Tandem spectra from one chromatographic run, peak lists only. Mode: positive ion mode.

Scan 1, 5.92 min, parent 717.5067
1) 81.0263	20
2) 115.0716	20
3) 117.0879	53
4) 157.1027	28
5) 157.1166	25
6) 175.1306	48
7) 186.1215	100
8) 215.1440	69
9) 244.1638	59
10) 273.1864	38
11) 302.2062	47
12) 389.2509	25
13) 505.3337	21
14) 621.4174	21

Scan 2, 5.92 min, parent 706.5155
1) 87.0368	22
2) 108.0827	75
3) 115.0703	36
4) 117.0880	99
5) 137.1034	73
6) 157.1184	35
7) 166.1245	69
8) 175.1302	95
9) 204.1511	45
10) 233.1740	100
11) 262.1927	34
12) 291.2177	43
13) 365.1356	35
14) 425.3109	31

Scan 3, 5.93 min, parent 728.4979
1) 117.0861	2
2) 157.1234	1
3) 175.1312	2
4) 233.1681	1
5) 302.2092	2
6) 337.1024	2
7) 414.3024	5
8) 415.3011	2
9) 724.9714	2
10) 725.4534	2
11) 726.0241	2
12) 726.4670	1
13) 726.5331	2
14) 728.4967	100

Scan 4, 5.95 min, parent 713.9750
1) 115.0711	32
2) 117.0875	50
3) 157.0999	29
4) 175.1318	38
5) 186.1215	100
6) 215.1406	50
7) 235.1574	29
8) 244.1649	30
9) 273.1873	49
10) 302.2073	42
11) 389.2535	40
12) 505.3302	39
13) 563.3760	35
14) 713.9749	91

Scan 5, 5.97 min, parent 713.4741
1) 115.0740	14
2) 117.0881	15
3) 185.1121	17
4) 214.1349	13
5) 215.1449	9
6) 243.1616	11
7) 244.1660	17
8) 272.1781	10
9) 301.1952	8
10) 331.2187	10
11) 447.2935	12
12) 505.3369	10
13) 711.5098	10
14) 713.4755	100

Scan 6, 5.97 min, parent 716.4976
1) 117.0859	14
2) 157.0996	11
3) 175.1329	16
4) 185.1129	23
5) 186.1227	28
6) 215.1427	15
7) 244.1654	12
8) 389.2504	12
9) 390.2492	10
10) 505.3370	13
11) 713.4785	77
12) 713.9752	100
13) 714.4756	37
14) 714.9802	19

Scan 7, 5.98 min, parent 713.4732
1) 115.0688	3
2) 117.0861	6
3) 156.0907	4
4) 157.1146	3
5) 185.1143	3
6) 186.1224	4
7) 331.2373	4
8) 389.2622	3
9) 445.2717	3
10) 505.3329	3
11) 563.3809	4
12) 621.4216	4
13) 711.5021	3
14) 713.4753	100

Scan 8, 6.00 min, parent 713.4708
1) 99.0815	4
2) 185.1156	4
3) 193.1139	4
4) 233.1888	5
5) 258.1536	4
6) 337.1024	6
7) 365.1313	5
8) 421.3478	4
9) 545.3416	4
10) 621.4221	7
11) 709.9414	4
12) 710.4848	4
13) 711.8018	4
14) 713.4744	100

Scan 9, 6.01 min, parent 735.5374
1) 108.0821	26
2) 117.0877	75
3) 137.1034	40
4) 157.1201	33
5) 166.1255	29
6) 175.1312	100
7) 195.1497	23
8) 224.1691	26
9) 233.1732	84
10) 291.2181	49
11) 291.7191	33
12) 337.1069	25
13) 380.2387	25
14) 483.3403	28

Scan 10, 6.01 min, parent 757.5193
1) 117.0872	2
2) 124.0797	3
3) 208.1111	2
4) 245.1237	3
5) 311.1548	3
6) 319.8762	3
7) 424.3210	3
8) 437.7495	3
9) 466.7995	3
10) 526.9612	3
11) 695.4425	3
12) 755.4842	5
13) 755.5423	11
14) 757.5192	100

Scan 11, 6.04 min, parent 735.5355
1) 101.0918	17
2) 108.0815	39
3) 115.0704	26
4) 117.0877	63
5) 137.1045	64
6) 157.1194	16
7) 166.1244	28
8) 175.1312	100
9) 195.1470	18
10) 204.1534	49
11) 233.1736	88
12) 262.1958	49
13) 291.2171	40
14) 349.2551	17

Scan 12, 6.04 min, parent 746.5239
1) 117.0875	71
2) 157.1007	89
3) 157.1182	44
4) 175.1318	54
5) 186.1233	96
6) 215.1442	96
7) 233.1737	48
8) 244.1651	100
9) 273.1847	65
10) 302.2068	53
11) 447.2927	87
12) 505.3330	84
13) 563.3773	59
14) 744.8464	71

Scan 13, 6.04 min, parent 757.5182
1) 97.0607	1
2) 108.0807	2
3) 157.0995	2
4) 175.1333	2
5) 186.1248	1
6) 445.2754	2
7) 563.3824	2
8) 621.4181	2
9) 754.4796	1
10) 754.5785	1
11) 755.0464	1
12) 755.4553	1
13) 755.5326	1
14) 757.5175	100

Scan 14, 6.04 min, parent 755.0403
1) 117.0878	28
2) 186.1228	28
3) 215.1409	28
4) 233.1721	66
5) 243.1538	26
6) 302.7089	24
7) 447.2958	31
8) 505.3444	26
9) 563.3748	28
10) 589.4412	33
11) 737.5038	30
12) 747.0126	28
13) 752.5239	25
14) 755.0380	100

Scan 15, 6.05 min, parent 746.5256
1) 117.0869	72
2) 157.1022	29
3) 157.1180	29
4) 175.1303	52
5) 186.1206	100
6) 215.1434	69
7) 244.1645	77
8) 273.1861	69
9) 302.2054	46
10) 331.2301	43
11) 389.2532	50
12) 447.2953	39
13) 505.3351	30
14) 563.3799	28

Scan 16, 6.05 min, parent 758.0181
1) 157.0991	1
2) 244.1632	2
3) 302.2070	1
4) 331.2235	1
5) 337.1052	1
6) 448.2772	1
7) 505.3348	1
8) 622.4260	1
9) 754.5328	2
10) 755.0367	4
11) 755.5400	3
12) 756.0501	2
13) 756.5057	20
14) 758.0208	100

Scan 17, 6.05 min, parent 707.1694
1) 101.0558	10
2) 223.0633	8
3) 299.0562	6
4) 300.0642	5
5) 360.0277	6
6) 365.1385	22
7) 371.0970	11
8) 372.0971	10
9) 373.0952	10
10) 431.0270	6
11) 431.0831	5
12) 447.1118	8
13) 448.1120	6
14) 707.1693	100

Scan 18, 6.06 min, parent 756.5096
1) 99.0780	8
2) 101.0919	7
3) 115.0720	7
4) 117.0889	10
5) 215.1436	4
6) 216.1610	4
7) 243.1596	4
8) 244.1588	6
9) 302.2079	4
10) 331.2308	6
11) 447.2883	5
12) 467.3061	4
13) 679.4570	6
14) 756.5093	100

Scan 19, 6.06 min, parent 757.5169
1) 117.0894	1
2) 175.1274	2
3) 215.1446	1
4) 272.1798	1
5) 273.1855	1
6) 331.2313	1
7) 505.3481	1
8) 563.3755	1
9) 679.4547	1
10) 746.5380	1
11) 754.5474	2
12) 755.0470	6
13) 755.5380	3
14) 757.5186	100

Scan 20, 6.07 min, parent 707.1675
1) 207.1259	5
2) 223.0651	5
3) 225.0629	8
4) 285.0003	6
5) 337.0997	9
6) 355.0595	4
7) 357.0741	8
8) 365.1306	18
9) 366.1433	9
10) 372.1007	7
11) 373.0924	6
12) 448.1249	7
13) 689.9077	5
14) 707.1699	100

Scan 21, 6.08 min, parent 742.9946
1) 99.0785	42
2) 115.0709	52
3) 117.0874	42
4) 175.1315	38
5) 185.1122	44
6) 186.1231	77
7) 215.1434	60
8) 233.1741	40
9) 389.2511	62
10) 447.2915	57
11) 563.3743	42
12) 621.4187	41
13) 679.4639	34
14) 742.9998	100

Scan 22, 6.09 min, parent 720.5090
1) 87.0406	30
2) 99.0751	23
3) 101.0907	17
4) 108.0807	50
5) 117.0872	65
6) 137.1059	12
7) 166.1268	20
8) 175.1306	100
9) 195.1443	16
10) 218.1540	14
11) 233.1725	71
12) 291.2139	27
13) 407.2984	11
14) 717.5207	13

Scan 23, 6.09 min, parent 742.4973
1) 101.0912	12
2) 157.1200	15
3) 175.1313	12
4) 185.1138	12
5) 186.1223	22
6) 215.1460	21
7) 244.1634	11
8) 273.1892	17
9) 389.2557	14
10) 445.2737	11
11) 503.3174	10
12) 505.3292	10
13) 679.4617	12
14) 742.4924	100

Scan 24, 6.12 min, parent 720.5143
1) 87.0403	43
2) 99.0765	65
3) 101.0880	22
4) 108.0820	43
5) 115.0727	33
6) 117.0870	100
7) 137.1020	55
8) 157.1235	27
9) 166.1228	55
10) 175.1294	89
11) 203.1259	18
12) 233.1700	77
13) 291.2149	29
14) 599.4379	21

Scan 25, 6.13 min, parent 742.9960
1) 99.0763	9
2) 115.0729	7
3) 117.0872	8
4) 157.0999	10
5) 175.1305	7
6) 215.1430	18
7) 244.1597	10
8) 302.2051	6
9) 447.2912	6
10) 505.3300	7
11) 563.3658	9
12) 619.4008	8
13) 621.4155	7
14) 742.9964	100

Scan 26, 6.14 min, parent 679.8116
1) 117.0882	11
2) 175.1292	16
3) 234.1775	9
4) 267.1870	12
5) 337.1027	86
6) 365.1357	100
7) 365.1866	11
8) 366.1420	53
9) 367.1511	13
10) 380.2433	13
11) 438.3037	22
12) 467.3129	16
13) 525.3608	13
14) 677.4890	35

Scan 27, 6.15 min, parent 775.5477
1) 108.0849	21
2) 117.0869	47
3) 175.1285	36
4) 186.1235	100
5) 215.1424	72
6) 233.1696	22
7) 244.1665	61
8) 273.1898	64
9) 302.2068	61
10) 337.1025	23
11) 360.2487	21
12) 447.2930	43
13) 505.3325	23
14) 621.4131	31

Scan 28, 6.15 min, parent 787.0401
1) 115.0748	3
2) 117.0890	4
3) 175.1281	3
4) 199.1061	3
5) 273.1864	3
6) 337.1200	3
7) 674.1121	3
8) 684.9089	3
9) 783.5725	5
10) 784.0643	7
11) 784.5587	6
12) 785.2017	3
13) 785.5319	16
14) 787.0408	100

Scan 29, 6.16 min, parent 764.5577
1) 99.0760	37
2) 108.0825	29
3) 115.0703	29
4) 117.0874	90
5) 137.1030	46
6) 157.1185	34
7) 166.1244	35
8) 175.1300	100
9) 204.1512	60
10) 233.1744	88
11) 262.1944	46
12) 291.2155	56
13) 320.2380	23
14) 349.2589	25

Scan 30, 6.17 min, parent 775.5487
1) 101.0925	36
2) 117.0860	54
3) 175.1316	46
4) 186.1215	100
5) 215.1451	54
6) 233.1730	41
7) 244.1636	33
8) 273.1873	42
9) 302.2081	47
10) 389.2570	56
11) 447.2906	52
12) 561.3548	35
13) 621.4124	41
14) 679.4630	46

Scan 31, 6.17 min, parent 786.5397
1) 117.0867	4
2) 157.0991	3
3) 175.1309	3
4) 186.1200	2
5) 337.1022	3
6) 365.1312	3
7) 621.4246	2
8) 737.5239	2
9) 776.5640	2
10) 783.5875	4
11) 784.0538	3
12) 784.5700	6
13) 785.0321	2
14) 786.5378	100

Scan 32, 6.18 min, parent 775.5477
1) 99.0755	68
2) 117.0868	62
3) 175.1302	44
4) 185.1144	43
5) 186.1206	71
6) 215.1439	80
7) 244.1649	100
8) 273.1885	56
9) 302.2055	69
10) 389.2513	48
11) 447.2877	38
12) 505.3326	46
13) 563.3840	54
14) 737.4998	43

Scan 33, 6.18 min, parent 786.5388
1) 115.0714	1
2) 117.0876	1
3) 186.1203	3
4) 302.2101	2
5) 337.1027	1
6) 365.1373	2
7) 447.2835	1
8) 505.8656	1
9) 621.4146	1
10) 783.5651	1
11) 784.0637	3
12) 784.5569	3
13) 784.9586	1
14) 786.5403	100

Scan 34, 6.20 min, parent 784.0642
1) 157.1241	57
2) 186.1266	81
3) 244.1645	58
4) 273.1786	85
5) 302.2072	57
6) 337.1030	69
7) 365.1384	82
8) 389.2680	64
9) 561.3583	51
10) 563.3507	69
11) 622.4214	100
12) 737.5086	67
13) 775.5446	87
14) 784.0565	97

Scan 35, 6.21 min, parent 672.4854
1) 99.0759	34
2) 108.0809	93
3) 117.0874	100
4) 137.1042	27
5) 175.1303	65
6) 186.1187	32
7) 195.1454	33
8) 195.8062	20
9) 215.1451	34
10) 233.1754	44
11) 291.2195	26
12) 302.2073	26
13) 423.3660	23
14) 505.3295	25

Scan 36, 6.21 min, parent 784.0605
1) 115.0705	67
2) 117.0853	57
3) 166.1246	58
4) 215.1451	78
5) 244.1659	42
6) 273.1856	64
7) 331.2273	58
8) 447.2904	83
9) 505.3360	51
10) 621.4091	45
11) 657.1811	43
12) 737.4733	57
13) 782.4993	42
14) 784.0508	100

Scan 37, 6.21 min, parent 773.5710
1) 117.0871	54
2) 157.1023	40
3) 175.1310	41
4) 186.1232	65
5) 215.1436	72
6) 244.1665	89
7) 273.1853	100
8) 302.2085	67
9) 331.2298	40
10) 389.2535	53
11) 505.3354	43
12) 679.4604	41
13) 771.5197	73
14) 772.0176	56

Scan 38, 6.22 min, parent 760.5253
1) 87.0393	14
2) 99.0749	17
3) 101.0912	19
4) 108.0814	49
5) 115.0715	24
6) 117.0868	68
7) 137.1045	48
8) 157.1200	29
9) 166.1246	25
10) 175.1301	100
11) 200.1199	11
12) 204.1522	32
13) 233.1730	63
14) 262.1955	26

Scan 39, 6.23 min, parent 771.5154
1) 115.0711	48
2) 117.0885	74
3) 157.0995	41
4) 175.1328	29
5) 186.1220	50
6) 215.1425	72
7) 244.1655	57
8) 273.1845	49
9) 447.2911	58
10) 505.3390	41
11) 563.3832	33
12) 621.4144	44
13) 679.4635	41
14) 771.5125	100

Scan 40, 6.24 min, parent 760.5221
1) 87.0399	26
2) 99.0757	27
3) 108.0814	45
4) 115.0730	19
5) 117.0872	48
6) 137.1037	53
7) 157.1197	29
8) 175.1306	100
9) 195.1465	21
10) 204.1515	41
11) 233.1743	95
12) 258.1626	25
13) 262.1968	33
14) 291.2153	35

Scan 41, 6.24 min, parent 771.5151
1) 175.1302	19
2) 186.1194	17
3) 215.1444	18
4) 233.1756	25
5) 244.1637	18
6) 273.1830	33
7) 302.2078	17
8) 389.2496	21
9) 447.2946	17
10) 505.3319	18
11) 563.3755	27
12) 621.4177	32
13) 679.4560	22
14) 771.5209	100

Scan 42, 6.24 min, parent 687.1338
1) 75.0406	8
2) 108.0810	8
3) 117.0981	6
4) 175.1329	24
5) 204.1589	7
6) 248.1690	8
7) 311.2238	6
8) 356.2735	6
9) 380.2458	15
10) 409.2585	17
11) 409.7736	6
12) 670.9478	7
13) 685.4341	22
14) 687.1387	100

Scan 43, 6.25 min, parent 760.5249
1) 87.0394	33
2) 101.0887	36
3) 108.0825	55
4) 115.0702	23
5) 117.0878	69
6) 137.1035	66
7) 157.1181	18
8) 166.1260	48
9) 175.1301	100
10) 204.1521	59
11) 233.1748	77
12) 262.1923	30
13) 291.2167	23
14) 425.3097	26

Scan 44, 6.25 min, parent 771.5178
1) 101.0923	13
2) 117.0888	22
3) 157.1219	12
4) 175.1302	10
5) 186.1226	38
6) 215.1449	14
7) 233.1723	18
8) 273.1877	20
9) 302.2139	15
10) 389.2458	14
11) 447.2909	15
12) 679.4666	12
13) 737.5122	13
14) 771.5189	100

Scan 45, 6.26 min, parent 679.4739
1) 187.1271	13
2) 215.1397	9
3) 233.1754	17
4) 247.8276	26
5) 305.8687	9
6) 337.1032	54
7) 357.2799	21
8) 358.2836	13
9) 365.1335	100
10) 366.1380	25
11) 371.2279	9
12) 379.2437	9
13) 409.2647	31
14) 467.8172	10

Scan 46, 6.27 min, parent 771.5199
1) 99.0745	9
2) 117.0866	19
3) 175.1290	23
4) 186.1236	22
5) 215.1443	15
6) 244.1587	20
7) 273.1834	21
8) 291.2146	11
9) 447.2878	14
10) 503.3229	9
11) 505.3306	9
12) 621.4127	16
13) 677.4538	10
14) 771.5132	100

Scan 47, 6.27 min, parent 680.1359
1) 108.0830	15
2) 115.0714	17
3) 117.0880	9
4) 166.1292	10
5) 186.1247	15
6) 247.8318	10
7) 337.1039	52
8) 338.1029	17
9) 365.1370	100
10) 366.1373	35
11) 389.2482	11
12) 438.2909	11
13) 438.7837	11
14) 506.3433	10

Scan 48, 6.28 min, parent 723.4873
1) 108.0831	14
2) 115.0812	16
3) 117.0869	16
4) 137.1025	24
5) 166.1225	13
6) 175.1318	37
7) 495.2906	21
8) 551.3268	47
9) 552.3412	14
10) 607.3992	45
11) 663.4511	100
12) 664.4540	39
13) 685.4280	45
14) 685.4747	16

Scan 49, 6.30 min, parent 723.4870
1) 117.0893	21
2) 166.1234	9
3) 175.1321	13
4) 439.1974	13
5) 495.2656	18
6) 551.3301	35
7) 552.3385	14
8) 607.3918	55
9) 608.3957	13
10) 663.4540	100
11) 664.4549	49
12) 665.4622	13
13) 685.4312	36
14) 686.4380	28

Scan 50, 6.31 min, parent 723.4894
1) 115.0698	4
2) 117.0875	11
3) 233.1749	7
4) 439.2021	4
5) 495.2690	14
6) 551.3274	30
7) 552.3300	7
8) 607.3892	45
9) 608.3995	14
10) 663.4548	100
11) 664.4557	35
12) 665.4614	19
13) 685.4329	46
14) 686.4347	8

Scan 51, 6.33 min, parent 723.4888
1) 117.0876	4
2) 439.2018	5
3) 495.2664	15
4) 496.2659	5
5) 551.3310	24
6) 552.3333	12
7) 607.3932	47
8) 608.3938	19
9) 609.3986	4
10) 663.4545	100
11) 664.4610	33
12) 665.4591	13
13) 685.4366	33
14) 686.4394	12

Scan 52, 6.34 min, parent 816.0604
1) 175.1272	3
2) 302.2119	2
3) 331.2189	2
4) 337.1076	2
5) 445.2846	2
6) 447.2982	2
7) 607.3846	2
8) 654.6372	2
9) 737.5063	2
10) 812.5808	2
11) 813.0777	5
12) 813.5909	3
13) 814.5527	24
14) 816.0651	100

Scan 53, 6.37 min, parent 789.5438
1) 101.0908	24
2) 108.0824	29
3) 115.0716	35
4) 117.0872	70
5) 137.1039	45
6) 157.1189	35
7) 166.1259	36
8) 175.1314	100
9) 195.1454	23
10) 204.1520	30
11) 233.1732	80
12) 262.1936	43
13) 291.2171	42
14) 425.3116	23

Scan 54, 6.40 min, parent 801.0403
1) 117.0877	58
2) 186.1218	76
3) 215.1434	76
4) 233.1723	45
5) 244.1621	64
6) 273.1857	40
7) 302.2054	40
8) 331.2294	39
9) 389.2517	51
10) 447.2925	72
11) 563.3738	47
12) 621.4158	44
13) 679.4579	56
14) 801.0359	100

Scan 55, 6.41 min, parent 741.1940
1) 149.0404	24
2) 225.0390	32
3) 239.0944	46
4) 281.0477	31
5) 299.0625	100
6) 300.0588	17
7) 301.0640	21
8) 355.0745	20
9) 359.0289	26
10) 415.0355	40
11) 429.0831	41
12) 503.1059	62
13) 504.1023	37
14) 505.1042	30

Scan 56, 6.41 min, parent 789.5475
1) 99.0783	23
2) 101.0939	25
3) 108.0822	46
4) 117.0874	69
5) 124.0827	26
6) 137.1042	71
7) 166.1262	54
8) 175.1304	100
9) 204.1510	56
10) 233.1725	75
11) 262.1985	33
12) 287.1801	22
13) 291.2168	61
14) 320.2411	27

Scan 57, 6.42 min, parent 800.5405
1) 117.0868	48
2) 157.1204	18
3) 175.1305	20
4) 215.1461	34
5) 233.1722	19
6) 244.1660	17
7) 273.1791	23
8) 302.2083	19
9) 331.2082	18
10) 447.2920	57
11) 505.3340	38
12) 621.4165	25
13) 679.4548	20
14) 800.5387	100

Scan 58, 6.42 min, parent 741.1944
1) 239.0954	38
2) 281.0500	25
3) 299.0595	100
4) 300.0631	43
5) 355.0716	30
6) 359.0284	46
7) 360.0287	18
8) 415.0365	35
9) 416.0417	16
10) 429.0894	51
11) 430.0964	15
12) 503.1089	63
13) 504.1090	40
14) 505.1060	18

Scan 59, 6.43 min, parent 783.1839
1) 101.0916	13
2) 117.0850	18
3) 124.0825	13
4) 125.0826	12
5) 175.1270	16
6) 233.1728	12
7) 276.6936	8
8) 280.1159	8
9) 337.1028	8
10) 373.0952	17
11) 431.0834	9
12) 781.1384	11
13) 781.1923	100
14) 783.1897	79

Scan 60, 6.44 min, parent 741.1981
1) 149.0430	26
2) 233.1762	27
3) 239.0914	55
4) 281.0503	36
5) 299.0597	100
6) 300.0625	27
7) 355.0648	58
8) 359.0336	37
9) 416.0354	28
10) 429.0868	70
11) 430.0921	22
12) 503.1040	68
13) 504.1039	90
14) 505.1036	29

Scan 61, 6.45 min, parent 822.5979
1) 99.0761	24
2) 101.0923	34
3) 108.0836	43
4) 117.0873	40
5) 137.1010	17
6) 159.1364	31
7) 175.1307	100
8) 204.1527	30
9) 233.1739	67
10) 262.1936	45
11) 291.2222	48
12) 337.0970	22
13) 425.3058	29
14) 657.4836	17

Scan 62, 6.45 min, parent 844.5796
1) 157.1131	8
2) 175.1290	12
3) 215.1440	14
4) 260.1783	9
5) 337.0710	9
6) 356.9200	7
7) 506.3478	10
8) 572.3978	9
9) 630.4409	8
10) 720.4558	8
11) 842.0790	14
12) 842.5959	10
13) 842.9146	9
14) 844.5768	100

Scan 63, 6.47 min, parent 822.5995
1) 87.0388	38
2) 108.0828	41
3) 115.0709	30
4) 117.0871	73
5) 157.1189	57
6) 166.1256	24
7) 175.1321	100
8) 204.1518	63
9) 233.1740	72
10) 234.1815	26
11) 262.1944	80
12) 291.2176	69
13) 291.7194	23
14) 349.2575	32

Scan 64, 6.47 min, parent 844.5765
1) 139.0683	4
2) 181.1059	4
3) 186.1228	6
4) 337.1006	9
5) 365.1565	4
6) 447.3063	8
7) 679.4449	5
8) 769.0494	5
9) 834.0869	5
10) 841.5865	8
11) 842.1183	9
12) 842.5827	5
13) 842.6291	4
14) 844.5815	100

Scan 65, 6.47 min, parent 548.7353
1) 106.0365	16
2) 108.0819	38
3) 117.0899	100
4) 137.1033	24
5) 140.9911	16
6) 143.1019	19
7) 166.1274	16
8) 175.1299	35
9) 229.0184	16
10) 234.1752	39
11) 291.2195	22
12) 305.0901	16
13) 502.2263	19
14) 546.1505	16

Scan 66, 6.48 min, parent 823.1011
1) 101.0907	29
2) 108.0813	35
3) 115.0725	25
4) 117.0873	100
5) 137.1022	26
6) 157.1169	26
7) 166.1275	26
8) 175.1316	81
9) 195.1466	30
10) 204.1522	45
11) 233.1736	96
12) 262.1924	53
13) 291.2152	41
14) 349.2631	23

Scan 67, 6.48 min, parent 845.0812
1) 159.1482	3
2) 175.1274	4
3) 303.2052	3
4) 337.0966	3
5) 337.2394	4
6) 563.3862	4
7) 677.4381	3
8) 839.1522	3
9) 841.5932	4
10) 842.1072	5
11) 842.5960	6
12) 843.0781	6
13) 843.5789	36
14) 845.0808	100

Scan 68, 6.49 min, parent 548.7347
1) 87.0398	15
2) 99.0738	29
3) 108.0825	56
4) 115.0719	36
5) 117.0875	100
6) 137.1011	39
7) 156.0774	16
8) 157.1254	18
9) 166.1236	19
10) 175.1308	42
11) 195.1456	20
12) 233.1725	62
13) 337.1140	26
14) 483.3656	14

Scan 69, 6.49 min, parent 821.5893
1) 101.0908	32
2) 108.0811	53
3) 115.0707	28
4) 117.0867	72
5) 137.1048	51
6) 157.1172	24
7) 166.1274	33
8) 175.1318	100
9) 176.1361	22
10) 204.1504	25
11) 233.1734	86
12) 262.1949	52
13) 291.2153	38
14) 349.2625	23

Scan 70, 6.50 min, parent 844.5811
1) 99.0749	2
2) 175.1291	2
3) 244.1624	2
4) 337.1070	2
5) 422.2588	2
6) 679.4608	3
7) 754.2690	2
8) 795.5540	2
9) 833.5945	2
10) 838.6541	2
11) 841.5973	4
12) 842.1344	4
13) 842.6086	8
14) 844.5812	100

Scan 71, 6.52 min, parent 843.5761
1) 175.1295	10
2) 186.1235	17
3) 215.1584	6
4) 244.1723	10
5) 273.1826	8
6) 420.9743	7
7) 679.4575	10
8) 735.4954	7
9) 795.5394	7
10) 834.0997	6
11) 836.2874	6
12) 841.0874	9
13) 841.6145	9
14) 843.5746	100

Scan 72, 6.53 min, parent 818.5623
1) 87.0397	25
2) 99.0761	44
3) 101.0923	20
4) 108.0813	79
5) 115.0700	35
6) 117.0869	95
7) 137.1031	61
8) 157.1216	30
9) 166.1274	28
10) 175.1314	100
11) 204.1533	45
12) 233.1733	93
13) 262.1947	38
14) 291.2148	82

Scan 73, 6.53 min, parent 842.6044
1) 99.0778	50
2) 186.1203	74
3) 215.1501	32
4) 273.1863	81
5) 337.1045	71
6) 447.2870	35
7) 505.3358	72
8) 563.3741	73
9) 679.4622	44
10) 809.4615	32
11) 829.0262	33
12) 838.3964	41
13) 841.0975	52
14) 842.6022	100

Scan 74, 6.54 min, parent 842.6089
1) 157.0999	40
2) 175.1303	35
3) 186.1213	38
4) 244.1561	30
5) 418.2890	27
6) 505.3340	31
7) 505.3534	32
8) 506.3412	34
9) 563.3753	38
10) 621.4108	40
11) 679.4594	36
12) 737.4885	29
13) 795.5404	36
14) 842.5976	100

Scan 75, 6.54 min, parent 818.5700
1) 99.0760	43
2) 101.0909	42
3) 108.0831	42
4) 115.0716	31
5) 117.0864	78
6) 137.1034	47
7) 166.1237	42
8) 175.1306	100
9) 204.1516	42
10) 233.1730	76
11) 262.1964	41
12) 291.2120	32
13) 320.2377	30
14) 349.2624	27

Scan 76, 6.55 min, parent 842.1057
1) 99.0772	70
2) 117.0860	46
3) 175.1332	74
4) 215.1449	43
5) 264.1734	34
6) 302.2050	58
7) 387.7700	34
8) 447.3031	50
9) 505.3376	57
10) 563.3861	38
11) 679.4594	54
12) 833.5912	37
13) 834.5995	40
14) 842.1104	100

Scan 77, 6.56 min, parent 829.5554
1) 117.0872	85
2) 186.1225	60
3) 215.1414	94
4) 244.1646	100
5) 273.1862	65
6) 331.2265	43
7) 389.2495	45
8) 447.2892	41
9) 505.3314	47
10) 563.3794	46
11) 621.4218	57
12) 679.4595	40
13) 737.5020	39
14) 829.5551	84

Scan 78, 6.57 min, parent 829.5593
1) 117.0847	52
2) 186.1226	100
3) 215.1443	62
4) 233.1715	36
5) 273.1895	67
6) 302.2076	64
7) 389.2547	52
8) 447.2927	43
9) 505.3366	94
10) 563.3775	38
11) 621.4191	74
12) 679.4570	51
13) 737.5021	33
14) 829.5634	88

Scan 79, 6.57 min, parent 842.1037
1) 167.1315	33
2) 175.1333	42
3) 186.1244	40
4) 233.1768	42
5) 234.1840	38
6) 302.1983	37
7) 447.2940	40
8) 505.3358	37
9) 563.3697	91
10) 564.3840	36
11) 621.4271	75
12) 701.1017	32
13) 840.3564	36
14) 842.1081	100

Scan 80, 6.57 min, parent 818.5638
1) 99.0762	49
2) 101.0917	33
3) 108.0809	76
4) 115.0695	38
5) 117.0869	76
6) 137.1040	51
7) 166.1264	44
8) 175.1317	73
9) 204.1503	34
10) 233.1753	100
11) 262.1911	36
12) 291.2191	60
13) 320.2372	27
14) 349.2575	30

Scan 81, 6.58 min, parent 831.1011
1) 101.0918	35
2) 175.1305	38
3) 186.1182	60
4) 215.1441	34
5) 233.1712	47
6) 244.1646	100
7) 273.1866	65
8) 302.2066	28
9) 331.2260	32
10) 447.2918	30
11) 505.3351	47
12) 563.3742	31
13) 737.5035	33
14) 829.5551	28

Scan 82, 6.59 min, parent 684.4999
1) 99.0736	32
2) 108.0813	57
3) 115.0706	29
4) 117.0868	77
5) 137.1040	29
6) 157.1203	15
7) 166.1211	14
8) 175.1302	100
9) 176.1366	17
10) 204.1558	15
11) 233.1709	28
12) 337.1023	14
13) 349.2552	15
14) 367.1420	15

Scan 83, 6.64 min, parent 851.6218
1) 101.0929	25
2) 108.0828	34
3) 117.0873	54
4) 137.0999	41
5) 157.1187	39
6) 166.1264	30
7) 175.1304	100
8) 204.1537	26
9) 224.1659	26
10) 233.1730	88
11) 262.1983	48
12) 291.2177	39
13) 320.2256	24
14) 320.7365	24

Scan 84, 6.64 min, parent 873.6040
1) 117.0884	4
2) 166.0922	4
3) 179.0667	4
4) 185.0021	5
5) 302.7106	4
6) 337.1032	5
7) 563.3715	4
8) 565.3854	4
9) 679.4624	4
10) 788.0552	5
11) 796.5403	4
12) 853.5800	5
13) 871.9722	4
14) 873.6039	100

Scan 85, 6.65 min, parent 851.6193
1) 99.0759	44
2) 108.0817	29
3) 115.0717	24
4) 117.0878	47
5) 137.1029	27
6) 157.1196	18
7) 166.1248	27
8) 175.1312	72
9) 195.1484	16
10) 204.1526	49
11) 233.1737	100
12) 262.1935	36
13) 291.2144	49
14) 320.2346	16

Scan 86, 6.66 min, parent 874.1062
1) 117.0879	5
2) 157.1024	3
3) 235.1522	2
4) 290.1534	4
5) 505.3319	3
6) 563.3729	3
7) 621.4047	3
8) 679.4647	4
9) 870.6288	7
10) 871.1126	4
11) 871.6164	12
12) 872.1376	11
13) 872.5939	20
14) 874.1011	100

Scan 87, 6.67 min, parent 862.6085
1) 99.0766	44
2) 117.0866	72
3) 175.1339	60
4) 215.1404	50
5) 233.1731	53
6) 235.1584	41
7) 244.1641	100
8) 273.1869	54
9) 302.2097	53
10) 331.2232	44
11) 621.4153	66
12) 858.5767	63
13) 859.0795	55
14) 859.5833	56

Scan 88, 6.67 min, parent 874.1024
1) 418.7946	4
2) 431.1553	4
3) 505.3447	3
4) 563.3804	3
5) 621.4176	3
6) 679.4592	3
7) 831.5348	3
8) 863.5710	3
9) 871.1260	6
10) 871.6331	10
11) 872.1165	4
12) 872.1859	3
13) 872.5877	32
14) 874.1058	100

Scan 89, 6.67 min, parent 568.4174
1) 87.0389	16
2) 99.0757	18
3) 108.0803	40
4) 115.0724	24
5) 117.0871	100
6) 137.1045	25
7) 157.1179	23
8) 159.1331	13
9) 175.1319	38
10) 224.1721	11
11) 233.1739	35
12) 282.2848	15
13) 367.2737	14
14) 565.5576	13

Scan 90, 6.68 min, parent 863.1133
1) 101.0915	34
2) 117.0877	63
3) 186.1226	43
4) 215.1437	50
5) 233.1744	43
6) 244.1645	67
7) 273.1839	100
8) 302.2067	58
9) 331.2234	54
10) 360.2494	56
11) 389.2485	33
12) 447.2949	53
13) 563.3757	39
14) 859.0847	38

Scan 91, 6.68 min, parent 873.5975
1) 175.1315	2
2) 313.1993	3
3) 354.2473	2
4) 621.4133	2
5) 679.4722	3
6) 737.5029	3
7) 826.9442	2
8) 863.1131	3
9) 867.9000	2
10) 870.1142	2
11) 871.1307	4
12) 871.6288	8
13) 872.0874	2
14) 873.6027	100

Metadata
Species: Homo sapiens
Mass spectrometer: maXis
Run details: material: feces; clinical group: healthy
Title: DrugMetabolism
